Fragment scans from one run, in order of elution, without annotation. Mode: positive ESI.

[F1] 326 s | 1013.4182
strong (>30%): 1013.4212
medium (5-30%): 131.0842 141.0695 149.0920 155.0859 169.1022 187.1135 193.1030 207.1167 213.1268 233.1273 259.1466 267.1341 275.1669 289.1859 593.2669 603.3607 631.3184 653.3046 773.3308 1009.4666 1010.4730

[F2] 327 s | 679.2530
strong (>30%): 337.1028 365.1343
medium (5-30%): 227.1635 263.2322 338.1047 355.2771 363.1920 366.1390 367.1445 677.3386 677.4076
weak (<5%): 223.1302 641.3738 677.3619

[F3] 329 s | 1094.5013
strong (>30%): 1017.4548 1094.5033
medium (5-30%): 117.0664 131.0813 143.0806 167.0809 185.0949 191.0842 197.1321 220.1230 233.1261 243.1109 273.1464 357.2188 358.2221 417.2417 619.2908 679.3126 799.3519 859.3741 979.4178 1039.4503

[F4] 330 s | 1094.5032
strong (>30%): 1094.4976
medium (5-30%): 128.0591 129.0690 143.0833 145.0968 157.0989 167.0799 220.1191 233.1324 247.1567 269.1273 285.1630 299.1740 357.2207 477.2613 679.3044 739.3336 799.3554 859.3662 957.4305 958.4346 1017.4446

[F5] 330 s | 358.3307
strong (>30%): 163.0734
medium (5-30%): 105.0316 112.1112 135.1125 150.8882 164.0780 168.0974 177.0910 182.0758 187.1474 221.1508 225.1304 245.0749 249.2257 283.2076 297.0882 322.3124
weak (<5%): 106.0309 189.1259 255.1899 259.1305 267.1186

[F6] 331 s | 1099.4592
strong (>30%): 1099.4539
medium (5-30%): 105.0681 117.0682 141.0686 145.0981 221.1278 253.1580 357.2237 417.2357 559.2643 619.2880 620.2617 679.2977 680.3109 740.3403 799.3636 859.3654 919.3974 979.4165 1039.4382 1095.4962 1096.5070

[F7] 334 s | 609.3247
strong (>30%): 609.3263
medium (5-30%): 105.0640 127.0352 128.0569 131.0849 137.0937 144.1037 159.1002 187.1107 211.0883 235.1462 267.1529 293.2154 309.1787 396.2386 553.3266 571.3406 575.3462 589.3992 591.3751 607.2867 607.3408

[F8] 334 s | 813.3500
strong (>30%): 813.3529
medium (5-30%): 91.0556 101.0598 117.0677 131.0841 143.0858 155.0872 157.0928 169.0959 181.0979 183.1150 208.1150 209.1331 251.1752 311.2022 453.2125 467.2538 733.3548 763.3213 810.4459 811.4417
weak (<5%): 232.0287

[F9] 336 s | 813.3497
strong (>30%): 813.3511
medium (5-30%): 169.1025 251.1773 733.3526
weak (<5%): 117.0695 131.0835 143.0828 167.0859 203.1062 223.0916 252.1839 311.1938 432.2504 453.2225 487.2539 616.3544 627.3582 709.7654 731.3738 732.3604 764.3035 811.4338

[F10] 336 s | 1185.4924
strong (>30%): 1185.4900
medium (5-30%): 119.0876 193.0947 213.1282 384.2419 443.2528 705.3215 765.3437 825.3671 826.3723 885.3925 945.4025 946.4155 947.4241 1006.4328 1065.4513 1066.4542 1067.4738 1125.4752 1126.4683 1127.4851 1182.5398

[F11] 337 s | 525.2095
strong (>30%): 525.2082
weak (<5%): 105.0294 105.0681 133.0979 139.0791 163.0744 169.0927 175.1491 181.1167 211.1634 261.0996 312.6704 385.7345 449.2264 453.3232 455.3385 489.2658 489.3481 507.3702 509.3856 521.0419 523.2902

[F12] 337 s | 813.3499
strong (>30%): 813.3482
medium (5-30%): 91.0535 119.0859 129.0704 131.0816 133.1010 157.0997 169.0966 171.1142 179.1102 181.0997 183.1138 195.1167 211.1422 221.1448 251.1743 293.1447 371.2212 393.1930 453.2184 595.2567 811.3306

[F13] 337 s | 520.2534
strong (>30%): 105.0314 117.0901 163.0744 184.0721
medium (5-30%): 103.1168 155.1081 164.0750 221.1172 243.0653 323.1432 369.1315 370.1451 372.7260 380.7409 385.2387 427.1621 451.5005 502.3134 503.2155 507.4815 517.3172 518.3228

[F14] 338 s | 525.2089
strong (>30%): 525.2068
weak (<5%): 105.0336 106.0322 111.0806 127.1069 186.0082 207.1352 227.1256 253.1454 296.1865 312.1502 411.2668 439.3574 469.3423 475.3723 491.3172 491.3759 492.3005 493.3865 523.2407 523.2980 523.3461

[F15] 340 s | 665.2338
strong (>30%): 337.1016 351.1187
medium (5-30%): 107.0438 155.1055 184.0933 191.7735 275.2213 290.2130 352.1213 352.1862 353.0738 353.1227 357.2299 363.1690 365.1311 402.2009 426.2666 457.6722 661.2914 661.3831 662.3903 663.4049

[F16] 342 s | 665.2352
strong (>30%): 337.1026 351.1204
medium (5-30%): 227.1298 338.1045 352.1209 369.1801
weak (<5%): 129.0745 261.0863 353.1855 365.1370 389.1938 663.4028 663.4546

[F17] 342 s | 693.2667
strong (>30%): 351.1181 365.1353
medium (5-30%): 352.1241 353.1190 366.1388 367.0820 381.2234 691.3726 691.4436
weak (<5%): 95.0829 232.1254 267.1575 276.1720 376.7401 377.2264 381.1075 399.2360 420.7840 657.4419

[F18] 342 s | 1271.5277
strong (>30%): 1211.5084 1271.5240
medium (5-30%): 149.0899 159.1201 195.1147 409.2470 530.2919 589.3036 709.3586 791.3586 851.3974 911.4039 971.4236 1031.4309 1032.4446 1091.4694 1092.4758 1151.4855 1152.4988 1153.4860 1212.5106 1268.5786

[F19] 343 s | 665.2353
strong (>30%): 337.1013 351.1173
medium (5-30%): 114.0754 137.0932 337.2358 338.1059 352.1231 365.1335 369.2184 506.7415 661.8408 662.4020 663.3340
weak (<5%): 109.1024 124.0857 167.1017 195.1139 212.0976 285.2019 644.4235 645.4434 663.4476

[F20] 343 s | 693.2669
strong (>30%): 351.1191 365.1324 366.1387
medium (5-30%): 135.0986 144.0798 249.1503 256.0894 334.2103 352.1271 353.1234 353.2329 375.0634 414.2315 453.2740 476.9343 486.3194 495.2074 547.3472 610.3101 675.4024 675.8986 691.4940

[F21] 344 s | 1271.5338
strong (>30%): 1271.5308
medium (5-30%): 272.1461 471.2518 791.3555 792.3599 911.3958 971.4124 1031.4427 1032.4338 1091.4612 1092.4768 1093.4609 1151.4849 1152.4852 1153.4825 1211.4894 1211.5134 1212.5071 1213.5079 1214.5122 1267.5764 1268.5977

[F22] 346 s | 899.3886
strong (>30%): 899.3880
medium (5-30%): 103.0280 109.0630 121.1008 145.1013 169.0972 201.1220 221.1308 255.1423 279.0575 281.1537 290.1793 337.2214 342.1955 468.9400 475.0129 719.3190 719.3688 868.2626 873.4609 897.3816 897.5112

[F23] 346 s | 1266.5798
strong (>30%): 529.2919 1031.4525 1151.4805 1211.5127 1266.5773
medium (5-30%): 119.0886 161.0976 255.1201 259.1498 339.2083 345.2017 357.0573 409.2560 469.2774 475.3206 791.3391 911.3966 971.4297 972.4230 1091.4666 1092.4758 1212.5178

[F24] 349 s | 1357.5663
strong (>30%): 1357.5675
medium (5-30%): 119.0824 173.0924 233.1324 398.2081 436.2736 937.4164 998.4316 1057.4534 1058.4766 1117.4841 1119.4698 1177.5074 1178.5154 1237.5256 1238.5365 1297.5500 1298.5432 1299.5500 1354.6116
weak (<5%): 235.1372 321.1862

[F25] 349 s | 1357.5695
strong (>30%): 1357.5626
medium (5-30%): 129.0684 1057.4550 1117.4628 1177.5048 1237.5284 1238.5316 1297.5391 1298.5433 1299.5580 1353.6062 1354.6213
weak (<5%): 193.1043 209.1331 221.1290 247.1473 418.2487 937.4330 997.4484 998.4402 1179.5251 1239.5291

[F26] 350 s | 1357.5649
strong (>30%): 1237.5188 1298.5479 1357.5637
medium (5-30%): 121.0614 131.0864 219.1112 221.1319 257.1278 555.3106 675.3483 937.4242 997.4351 1059.4775 1117.4724 1118.4923 1177.5067 1178.4958 1238.5243 1297.5392 1299.5402 1352.5911 1354.6194

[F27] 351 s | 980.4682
strong (>30%): 107.0851 193.0975 303.2097 565.2705 603.3120 625.2997 903.4159 904.4130 980.4681
medium (5-30%): 105.0682 117.0696 157.0939 173.1343 181.0989 195.2140 197.1327 247.1428 363.2305 496.3321 543.2864 641.3137 843.4047

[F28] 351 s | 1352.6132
strong (>30%): 1177.4990 1237.5302 1238.5422 1297.5479 1352.6107
medium (5-30%): 129.0714 197.1354 225.1292 245.1311 295.1612 301.1630 313.1981 337.1756 555.3121 615.3178 675.3490 817.3608 877.3951 937.4080 1057.4398 1118.4696 1119.4622

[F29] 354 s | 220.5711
strong (>30%): 105.0311 209.0634 218.0669
medium (5-30%): 106.0380 121.0942 123.0823 123.1286 132.9669 133.9664 150.9810 153.9958 160.9889 179.0002 180.0080 191.0227 197.0094 198.0352 200.0555 201.1107 210.0709 215.0211 216.0216

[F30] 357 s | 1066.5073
strong (>30%): 1066.5024
medium (5-30%): 105.0674 109.1004 119.0863 121.0976 129.0737 135.0778 143.0841 155.0882 167.0822 194.1060 209.1260 220.1156 221.1274 262.1692 311.1921 651.3130 711.3302 831.4000 951.4111 989.4566 990.4454

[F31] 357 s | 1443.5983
strong (>30%): 1323.5671 1383.5802 1443.6002
medium (5-30%): 183.1223 245.1310 301.1801 461.2864 462.2818 521.2919 882.4294 1203.5272 1263.5480 1264.5470 1324.5720 1325.5707 1384.5879 1385.5718 1385.5883 1439.6439 1440.6384 1440.6759 1441.6233

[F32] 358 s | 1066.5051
strong (>30%): 197.1283 389.2433 989.4534 1066.5029
medium (5-30%): 143.0873 145.1021 167.0813 179.0850 183.1109 205.1011 206.1064 219.1154 236.1564 245.1340 287.1755 311.2023 449.2719 651.3094 711.3278 831.3763 891.4010 990.4619

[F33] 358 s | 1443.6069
strong (>30%): 1383.5870 1443.5991
medium (5-30%): 119.0854 197.1304 239.1447 241.1535 245.1465 403.2385 457.2472 480.2878 641.3398 701.3748 1180.9478 1204.5282 1263.5341 1323.5638 1324.5688 1384.5839 1386.5864 1439.6519 1440.6608 1441.6383

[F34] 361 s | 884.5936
strong (>30%): 884.5945
medium (5-30%): 105.0681 147.0792 157.1003 173.0937 189.1341 203.1288 277.2229 304.1374 363.1882 409.2131 411.0492 489.1208 499.9662 511.3305 537.6691 600.8773 609.3675 630.7388 737.3865 867.5786 867.6358

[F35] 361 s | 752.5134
strong (>30%): 752.5140
medium (5-30%): 233.1844 365.1327 735.4943
weak (<5%): 133.1048 155.9884 184.0702 234.1868 273.1606 277.2159 309.1753 334.1777 427.8529 455.2048 482.2812 484.2364 495.6944 520.2845 544.7643 582.7935 709.4900 736.4880

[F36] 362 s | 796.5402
strong (>30%): 796.5404
medium (5-30%): 107.0865 166.0636 175.0992 177.1096 233.1887 243.1398 251.1818 256.1691 269.0523 310.2004 384.2268 421.2371 454.2473 475.1993 477.3818 510.2612 557.7833 557.8349 582.8990 779.5275 780.5126

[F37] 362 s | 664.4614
strong (>30%): 664.4605
medium (5-30%): 105.0987 121.0636 122.1027 134.0874 153.0869 163.0832 177.1185 203.1459 209.1143 233.1931 243.1615 321.1042 330.0978 343.1893 353.2184 365.1336 366.1345 425.2594 492.2538 647.4355 648.4377

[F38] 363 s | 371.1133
strong (>30%): 105.0322 163.0741 371.1111
medium (5-30%): 106.0352 164.0769 191.0103 309.0932 369.1112
weak (<5%): 293.0432 354.3295 369.1434

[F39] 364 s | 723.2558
strong (>30%): 381.1083
medium (5-30%): 382.1121 383.1087

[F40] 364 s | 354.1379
strong (>30%): 105.0318 354.1365
medium (5-30%): 106.9247 145.0624 163.0728 175.0729 177.0806 177.1202 181.0325 199.0494 204.0509 221.1272 281.1048 293.1129 294.1179 297.2426 303.0983 313.1840 340.1025 351.2147

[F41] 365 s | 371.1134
strong (>30%): 105.0325 163.0735 371.1134
medium (5-30%): 106.0365 164.0787 191.0078 235.0040 253.0173 283.2633 293.0356 295.0459 309.0920 311.0970 353.2665 354.2658 368.1434 369.1409
weak (<5%): 139.1119 145.0618 165.0790 271.0321 359.0586

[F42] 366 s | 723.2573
strong (>30%): 381.1091
medium (5-30%): 382.1131 383.1094
weak (<5%): 384.1125

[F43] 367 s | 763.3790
strong (>30%): 421.2313
medium (5-30%): 221.0519 321.1417 365.1348 422.2347 423.2354
weak (<5%): 366.1373

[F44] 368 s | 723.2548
strong (>30%): 381.1090 382.1107
medium (5-30%): 383.1068
weak (<5%): 184.0702

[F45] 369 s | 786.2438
strong (>30%): 444.0929 462.1061
medium (5-30%): 99.0750 105.0324 163.0769 171.0997 179.0009 200.0266 211.1316 253.1454 325.1603 386.9067 424.2127 445.0975 446.1112 447.0696 447.2334 463.1060 464.1302 751.5009 784.5159 786.2461

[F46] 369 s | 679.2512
strong (>30%): 337.1024 365.1338
medium (5-30%): 337.2026 338.1048 366.1380 367.1407

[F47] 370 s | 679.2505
strong (>30%): 337.1026 365.1343
medium (5-30%): 338.1045 366.1364

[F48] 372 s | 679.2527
strong (>30%): 337.1028 365.1336 366.1372
medium (5-30%): 338.1066
weak (<5%): 367.1368

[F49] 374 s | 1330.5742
strong (>30%): 1029.4639 1209.5170 1269.5492 1270.5542 1330.5775
medium (5-30%): 132.0905 181.1070 414.2476 467.2961 468.3047 527.2913 587.3345 647.3771 707.3773 909.4099 1089.4874 1090.4918 1149.5144 1150.5092 1151.5156 1210.5157 1271.5388

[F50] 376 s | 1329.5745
strong (>30%): 1209.5233 1270.5553 1329.5667
medium (5-30%): 143.0816 149.1325 255.1167 299.1649 302.2091 325.1805 587.3331 849.3929 969.4333 970.4454 1089.4712 1090.4839 1091.5013 1149.5139 1210.5361 1269.5439 1271.5287 1271.6086 1325.6072

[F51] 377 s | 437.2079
strong (>30%): 437.2057
medium (5-30%): 195.0112 204.9816 217.0522 229.0088 235.0601 241.0019 251.0767 261.0401 265.0748 279.0521 283.0860 297.0637 298.0669 301.1354 307.1383 316.1200 335.1138 339.0891 341.2629 409.1818 435.2749

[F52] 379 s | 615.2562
strong (>30%): 337.1023
medium (5-30%): 109.1004 132.0930 135.1148 187.0809 227.1995 233.1233 296.2322 319.2296 338.1056 339.1000 373.2177 389.2844 390.2932 407.2962 425.3042 577.4038 595.4033 596.3997 612.4500 613.3613 613.4037

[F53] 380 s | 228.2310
strong (>30%): 228.2309
medium (5-30%): 109.1025 135.0686 177.1070 193.1500
weak (<5%): 91.0289 101.0539 107.0851 112.9845 121.0615 140.9872 141.0934 146.9314 149.0595 158.9574 161.9871 163.9510 173.0349 195.1181 208.1438 209.1498 215.0206

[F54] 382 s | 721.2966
strong (>30%): 365.1369 366.1396 379.1489 380.1545
medium (5-30%): 133.1049 134.0884 147.0447 153.0894 157.1029 184.0693 199.1083 283.1543 366.1878 397.2289 403.2747 448.3044 667.4061 669.4203 690.3971 705.4106 705.4774 719.3596

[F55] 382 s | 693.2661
strong (>30%): 379.1490
medium (5-30%): 105.0335 107.0867 119.0833 138.0934 159.1178 208.1237 210.1161 215.1489 314.2722 333.1972 337.1017 337.2049 353.2340 380.1547 381.1481 382.1663 513.3919 587.3671 656.4381 689.4359 691.4243

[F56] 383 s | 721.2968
strong (>30%): 365.1336 379.1490
medium (5-30%): 106.0364 135.1206 177.1069 234.1261 251.0432 257.2043 291.1919 297.1500 366.1378 380.1528 399.2402 403.2166 427.2157 456.1978 514.3582 526.5844 705.4246 705.4853 706.4891 719.4360

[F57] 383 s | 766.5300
strong (>30%): 766.5281
medium (5-30%): 96.0860 117.0655 123.0845 123.1176 175.1386 211.1143 230.1186 291.2321 299.1514 301.2009 325.1031 378.0187 419.2807 421.2314 472.8921 540.3140 738.3696 749.5037 758.7238 763.5498 764.4421

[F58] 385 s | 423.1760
strong (>30%): 423.1763
medium (5-30%): 109.0983 125.0954 133.0888 155.1378 164.0737 167.0951 174.0982 193.1223 199.1363 207.1009 245.2306 263.2344 264.2378 277.0948 289.1337 349.1224 371.2093 373.2099 385.3091 402.1893 417.7067

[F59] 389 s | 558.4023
strong (>30%): 558.3998
medium (5-30%): 124.0813 132.0770 133.0846 134.0861 227.1246 245.1364 261.1114 411.2248 419.2391 450.7725 507.3615 521.3452 539.3474 539.3593 549.8848 550.3903 550.9012 552.3546 556.3640 556.6804 556.8604

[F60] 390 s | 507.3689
strong (>30%): 507.3677
medium (5-30%): 124.0791 133.0847 221.1384 243.1615 252.1659 276.1533 315.2797 406.7516 414.7577 425.3727 429.3146 473.3665 485.8233 498.8537 499.3576 499.8542 501.3346 501.8330 502.3318 505.3007 505.8647

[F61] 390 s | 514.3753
strong (>30%): 505.8648 514.3734
medium (5-30%): 117.0892 122.0632 127.1421 133.0843 227.1276 296.1775 311.2694 414.7646 415.2590 472.3087 477.3298 479.2603 506.3627 506.8609 506.9131 508.3351 508.8386 512.3282 512.4320 512.8292

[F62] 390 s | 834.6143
strong (>30%): 834.6122
medium (5-30%): 124.9999 130.0785 135.0432 135.0848 140.0868 184.0705 189.1287 193.0561 211.0884 214.1643 243.1181 251.1756 309.0915 333.1790 337.2542 359.1417 365.1329 443.3131 817.5834 818.5870 832.5878

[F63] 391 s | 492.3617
strong (>30%): 483.8510 490.3139 492.3619
medium (5-30%): 107.0830 133.0832 188.1033 283.2445 384.2378 392.7404 401.7628 428.7540 439.3547 459.3627 475.3646 484.3520 484.8498 485.3538 486.3245 486.8298 489.3090 489.3679 490.8070

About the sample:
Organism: Homo sapiens
Mass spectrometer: maXis
Material: skin swab
Project: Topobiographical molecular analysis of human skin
